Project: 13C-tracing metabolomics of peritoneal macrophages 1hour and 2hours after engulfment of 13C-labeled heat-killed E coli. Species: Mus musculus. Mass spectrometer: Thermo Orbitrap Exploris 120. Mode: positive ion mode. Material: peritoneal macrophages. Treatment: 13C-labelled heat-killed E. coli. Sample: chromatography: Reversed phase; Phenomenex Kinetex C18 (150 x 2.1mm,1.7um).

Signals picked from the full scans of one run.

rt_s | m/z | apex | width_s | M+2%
168 | 517.409 | 7.9e4 | 8 | -
168 | 816.553 | 7.0e4 | 21 | -
168 | 228.008 | 5.9e4 | 21 | -
168 | 796.077 | 5.3e4 | 16 | -
168 | 159.969 | 4.5e4 | 2 | -
168 | 134.350 | 4.3e4 | 11 | -
168 | 508.472 | 4.1e4 | 3 | -
168 | 75.100 | 4.0e4 | 2 | -
168 | 207.018 | 2.9e5 | 43 | -
168 | 141.983 | 1.9e5 | 46 | -
168 | 209.013 | 1.2e5 | 39 | -
168 | 327.196 | 1.2e5 | 8 | -
168 | 788.520 | 9.3e4 | 22 | -
168 | 181.988 | 5.8e4 | 58 | -
169 | 90.507 | 4.1e5 | 32 | -
169 | 771.513 | 6.1e4 | 16 | -
169 | 112.520 | 1.5e5 | 3 | -
169 | 447.347 | 4.1e4 | 4 | -
169 | 256.264 | 9.9e5 | 2 | -
169 | 111.522 | 4.2e5 | 38 | -
169 | 110.522 | 1.7e5 | 4 | -
169 | 70.065 | 1.2e5 | 2 | -
169 | 188.979 | 8.4e4 | 63 | -
169 | 305.683 | 4.4e4 | 7 | -
170 | 131.534 | 9.0e5 | 39 | -
170 | 91.505 | 1.2e5 | 28 | -
170 | 178.991 | 5.3e4 | 10 | -
170 | 221.994 | 4.4e4 | 8 | -
170 | 224.992 | 4.0e4 | 11 | -
170 | 355.282 | 1.3e5 | 2 | -
170 | 718.575 | 1.2e5 | 34 | -
170 | 132.035 | 1.2e5 | 14 | -
170 | 406.748 | 8.0e4 | 14 | -
170 | 333.300 | 7.3e4 | 2 | -
170 | 758.525 | 4.4e4 | 18 | -
170 | 99.512 | 6.0e5 | 33 | -
170 | 112.520 | 2.0e5 | 1 | -
170 | 130.533 | 1.1e5 | 3 | -
170 | 118.528 | 5.3e4 | 3 | -
170 | 101.035 | 4.6e5 | 2 | -
170 | 76.039 | 9.8e4 | 6 | -
170 | 783.070 | 9.3e4 | 37 | -
170 | 171.160 | 5.3e4 | 7 | -
170 | 496.472 | 5.3e4 | 8 | -
170 | 101.509 | 4.6e4 | 3 | -
171 | 97.076 | 8.2e5 | 3 | -
171 | 110.071 | 8.0e5 | 5 | -
171 | 140.082 | 4.3e5 | 2 | -
171 | 136.087 | 2.9e5 | 2 | -
171 | 115.050 | 1.7e5 | 2 | -
171 | 108.056 | 5.2e4 | 3 | -
171 | 766.538 | 4.1e5 | 23 | -
171 | 794.569 | 3.2e5 | 24 | -
171 | 770.568 | 1.6e5 | 31 | -
171 | 82.053 | 1.5e5 | 94 | -
171 | 165.991 | 9.0e4 | 26 | -
171 | 537.422 | 8.4e4 | 2 | -
171 | 714.214 | 7.6e4 | 12 | -
171 | 181.014 | 5.4e4 | 32 | -
171 | 186.981 | 5.6e5 | 78 | -
171 | 139.988 | 4.6e5 | 74 | -
171 | 818.607 | 2.4e5 | 28 | -
171 | 794.061 | 1.1e5 | 28 | -
171 | 184.002 | 8.0e4 | 15 | -
171 | 114.017 | 7.7e4 | 17 | -
171 | 79.029 | 7.2e4 | 16 | -
171 | 758.062 | 5.7e4 | 6 | -
171 | 84.510 | 5.5e4 | 7 | -
171 | 282.279 | 3.6e5 | 2 | -
171 | 383.367 | 2.5e5 | 8 | -
171 | 792.591 | 2.5e5 | 34 | -
171 | 501.428 | 7.8e4 | 11 | -
171 | 802.537 | 4.6e4 | 16 | -
172 | 858.600 | 6.4e4 | 15 | -
172 | 86.097 | 4.4e4 | 10 | -
172 | 89.008 | 5.8e4 | 7 | -
172 | 114.103 | 2.0e5 | 10 | -
172 | 107.061 | 1.3e5 | 3 | -
172 | 86.080 | 1.1e5 | 6 | -
172 | 719.579 | 6.4e4 | 27 | -
172 | 119.082 | 5.4e4 | 3 | -
172 | 791.541 | 4.9e4 | 20 | -
172 | 804.590 | 4.4e4 | 11 | -
172 | 467.446 | 4.3e4 | 7 | -
173 | 784.077 | 4.6e4 | 16 | -
173 | 127.106 | 5.3e4 | 6 | -
173 | 576.466 | 5.2e4 | 12 | -
173 | 550.406 | 5.2e4 | 1 | -
173 | 145.954 | 4.6e4 | 28 | -
173 | 789.523 | 4.4e4 | 15 | -
173 | 537.422 | 5.9e4 | 3 | -
173 | 232.182 | 5.8e4 | 2 | -
173 | 584.473 | 4.5e4 | 2 | -
173 | 82.729 | 4.0e4 | 21 | -
174 | 793.594 | 1.3e5 | 31 | -
174 | 133.530 | 5.9e4 | 25 | -
174 | 820.617 | 5.4e4 | 40 | -
174 | 163.098 | 5.4e5 | 4 | -
174 | 123.079 | 4.3e5 | 4 | -
174 | 167.129 | 4.1e5 | 2 | -
